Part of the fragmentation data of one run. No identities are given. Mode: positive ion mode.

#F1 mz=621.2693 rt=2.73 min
Mz 621.2698 Int 100
Mz 375.1473 Int 49
Mz 201.1235 Int 42
Mz 147.0442 Int 27
Mz 184.0970 Int 26
Mz 344.0689 Int 17
Mz 145.0609 Int 16
Mz 309.0638 Int 14
Mz 316.0738 Int 13
Mz 334.0843 Int 13
Mz 562.1932 Int 12
Mz 403.1423 Int 12
Mz 170.0368 Int 12
Mz 490.1385 Int 8
Mz 544.1843 Int 8
Mz 376.1508 Int 6
Mz 219.1340 Int 5
Mz 445.1528 Int 5
Mz 473.1479 Int 5
Mz 401.0900 Int 4
Mz 362.0791 Int 4
Mz 550.2325 Int 4
Mz 539.2254 Int 4
Mz 427.1422 Int 4
Mz 534.2005 Int 4
Mz 102.0914 Int 4
Mz 549.2116 Int 3
Mz 429.1580 Int 3

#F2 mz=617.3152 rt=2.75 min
Mz 599.3083 Int 100
Mz 200.0919 Int 30
Mz 201.1236 Int 26
Mz 600.3116 Int 21
Mz 325.1914 Int 20
Mz 275.1969 Int 10
Mz 555.3183 Int 8
Mz 401.2399 Int 7
Mz 353.1864 Int 7
Mz 218.1503 Int 6
Mz 266.1178 Int 5
Mz 283.1291 Int 5
Mz 419.2499 Int 5
Mz 100.0758 Int 4
Mz 219.1344 Int 4
Mz 301.1400 Int 4
Mz 418.2668 Int 3
Mz 303.2279 Int 3
Mz 540.2352 Int 3
Mz 100.0394 Int 3
Mz 300.1556 Int 3
Mz 229.1186 Int 2
Mz 326.1943 Int 2
Mz 182.0814 Int 2
Mz 500.2756 Int 2
Mz 284.1285 Int 2

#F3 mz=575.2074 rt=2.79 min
Mz 184.0905 Int 100
Mz 531.2177 Int 57
Mz 472.1443 Int 32
Mz 185.0988 Int 19
Mz 256.0905 Int 10
Mz 532.2207 Int 10
Mz 127.0326 Int 10
Mz 254.0749 Int 6
Mz 473.1472 Int 6
Mz 186.1068 Int 3
Mz 130.0653 Int 3
Mz 224.1184 Int 3
Mz 242.0748 Int 3
Mz 217.0610 Int 3
Mz 315.1127 Int 3
Mz 427.1227 Int 2
Mz 516.1335 Int 2
Mz 230.0961 Int 2
Mz 228.0803 Int 2
Mz 358.1189 Int 2
Mz 444.1493 Int 2

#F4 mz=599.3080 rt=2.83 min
Mz 599.3081 Int 100
Mz 325.1913 Int 42
Mz 555.3181 Int 11
Mz 266.1179 Int 10
Mz 353.1862 Int 9
Mz 326.1945 Int 5
Mz 136.0758 Int 4
Mz 213.1235 Int 4
Mz 500.2758 Int 4
Mz 284.1283 Int 4
Mz 527.2499 Int 4
Mz 229.1185 Int 4
Mz 294.1127 Int 3
Mz 131.0493 Int 3
Mz 540.2346 Int 3
Mz 201.1235 Int 3
Mz 556.3212 Int 3
Mz 300.1234 Int 2
Mz 212.0920 Int 2
Mz 395.1964 Int 2
Mz 181.0972 Int 2
Mz 454.2698 Int 2
Mz 147.0443 Int 2
Mz 291.1341 Int 2
Mz 310.1078 Int 2
Mz 185.1284 Int 2
Mz 303.0974 Int 2
Mz 394.1730 Int 1

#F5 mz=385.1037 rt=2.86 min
Mz 385.1035 Int 100
Mz 269.0923 Int 24
Mz 227.0817 Int 10
Mz 197.0922 Int 2
Mz 270.0958 Int 2
Mz 116.0707 Int 1
Mz 189.1236 Int 1
Mz 197.0381 Int 1
Mz 254.1135 Int 1
Mz 132.1018 Int 1
Mz 188.0710 Int 1
Mz 129.1024 Int 1

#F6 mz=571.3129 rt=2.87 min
Mz 571.3131 Int 100
Mz 325.1913 Int 43
Mz 353.1862 Int 11
Mz 266.1177 Int 9
Mz 500.2771 Int 6
Mz 201.1234 Int 6
Mz 326.1945 Int 5
Mz 499.2555 Int 5
Mz 184.0969 Int 3
Mz 284.1282 Int 3
Mz 136.0758 Int 3
Mz 512.2393 Int 3
Mz 275.1028 Int 3
Mz 294.1125 Int 3
Mz 131.0492 Int 2
Mz 145.0608 Int 2
Mz 454.2702 Int 2
Mz 440.1821 Int 2
Mz 395.1970 Int 1
Mz 300.1231 Int 1
Mz 354.1895 Int 1
Mz 291.1339 Int 1
Mz 410.2077 Int 1
Mz 219.1341 Int 1
Mz 482.2647 Int 1
Mz 501.2788 Int 1
Mz 147.0442 Int 1
Mz 273.1234 Int 1

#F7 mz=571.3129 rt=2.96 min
Mz 571.3131 Int 100
Mz 325.1913 Int 41
Mz 353.1862 Int 10
Mz 266.1177 Int 9
Mz 500.2771 Int 6
Mz 201.1234 Int 5
Mz 499.2553 Int 5
Mz 326.1946 Int 5
Mz 184.0969 Int 4
Mz 284.1283 Int 3
Mz 512.2394 Int 3
Mz 136.0757 Int 3
Mz 294.1126 Int 3
Mz 131.0492 Int 3
Mz 275.1027 Int 2
Mz 454.2700 Int 2
Mz 145.0608 Int 2
Mz 354.1898 Int 1
Mz 395.1969 Int 1
Mz 501.2794 Int 1
Mz 291.1339 Int 1
Mz 219.1340 Int 1
Mz 147.0441 Int 1
Mz 482.2646 Int 1
Mz 440.1814 Int 1
Mz 300.1229 Int 1
Mz 484.2440 Int 1
Mz 494.2291 Int 1

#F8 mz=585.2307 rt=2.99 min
Mz 541.2410 Int 100
Mz 276.1669 Int 65
Mz 440.1932 Int 34
Mz 585.2310 Int 33
Mz 422.1826 Int 19
Mz 542.2438 Int 16
Mz 484.1831 Int 10
Mz 175.1191 Int 9
Mz 288.0980 Int 9
Mz 332.0880 Int 7
Mz 266.0813 Int 6
Mz 259.1403 Int 6
Mz 466.1725 Int 6
Mz 424.1826 Int 5
Mz 112.0870 Int 5
Mz 441.1965 Int 5
Mz 468.1728 Int 4
Mz 380.1608 Int 4
Mz 157.1086 Int 4
Mz 523.2307 Int 3
Mz 277.1707 Int 3
Mz 405.1566 Int 3
Mz 263.1028 Int 2
Mz 394.1879 Int 2
Mz 310.0712 Int 2
Mz 115.0867 Int 2
Mz 389.1456 Int 2
Mz 423.1864 Int 2

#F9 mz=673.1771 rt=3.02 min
Mz 179.0704 Int 100
Mz 191.0704 Int 29
Mz 207.0654 Int 22
Mz 319.0816 Int 21
Mz 151.0756 Int 20
Mz 152.0708 Int 14
Mz 161.0599 Int 12
Mz 273.0762 Int 12
Mz 141.0184 Int 11
Mz 301.0707 Int 10
Mz 291.0865 Int 10
Mz 245.0811 Int 7
Mz 152.0788 Int 7
Mz 221.0809 Int 6
Mz 151.0392 Int 6
Mz 359.0742 Int 5
Mz 349.0919 Int 5
Mz 377.0849 Int 4
Mz 180.0739 Int 4
Mz 198.0760 Int 3
Mz 411.1048 Int 3
Mz 257.0807 Int 3
Mz 203.0704 Int 3
Mz 167.0704 Int 3
Mz 320.1486 Int 3
Mz 337.0918 Int 3
Mz 114.1280 Int 3
Mz 289.0704 Int 3

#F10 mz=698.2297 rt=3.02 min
Mz 179.0704 Int 100
Mz 207.0654 Int 99
Mz 151.0755 Int 94
Mz 337.0920 Int 36
Mz 319.0815 Int 29
Mz 191.0704 Int 23
Mz 291.0865 Int 18
Mz 221.0810 Int 14
Mz 161.0599 Int 8
Mz 273.0757 Int 7
Mz 208.0687 Int 6
Mz 360.1421 Int 5
Mz 152.0788 Int 5
Mz 180.0737 Int 5
Mz 245.0812 Int 5
Mz 338.0953 Int 4
Mz 320.0848 Int 3
Mz 263.0917 Int 3
Mz 121.0649 Int 3
Mz 203.0703 Int 2
Mz 123.0805 Int 2

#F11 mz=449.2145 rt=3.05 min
Mz 284.1355 Int 100
Mz 258.1562 Int 67
Mz 449.2146 Int 21
Mz 285.1391 Int 6
Mz 259.1602 Int 4
Mz 173.1034 Int 3
Mz 127.0978 Int 3
Mz 364.1617 Int 3
Mz 431.2039 Int 3

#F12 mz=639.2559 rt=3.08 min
Mz 152.0708 Int 100
Mz 151.0392 Int 45
Mz 360.1422 Int 28
Mz 301.1162 Int 13
Mz 302.1025 Int 12
Mz 361.1455 Int 10
Mz 107.0492 Int 7
Mz 256.0971 Int 7
Mz 135.0442 Int 6
Mz 168.0658 Int 5
Mz 153.0741 Int 4
Mz 156.0656 Int 4
Mz 122.0601 Int 4
Mz 320.1494 Int 3
Mz 302.1194 Int 3
Mz 309.1811 Int 3
Mz 198.0763 Int 3
Mz 302.1389 Int 2
Mz 165.0912 Int 2
Mz 120.0808 Int 2

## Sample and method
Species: Streptomyces sp.
Instrument: Q Exactive
Preparation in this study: Strains grown 14 days at 28 C on solid ISP-2 in 96-deep-well plates, extracted with methanol by sonication, dried, redissolved in 50% methanol. Kinetex C18 UHPLC, Q Exactive, positive mode DDA.
Material: culture extract
Method: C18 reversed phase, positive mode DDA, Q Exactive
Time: 14 days
Medium: ISP-2 agar
Extract: methanol
Study: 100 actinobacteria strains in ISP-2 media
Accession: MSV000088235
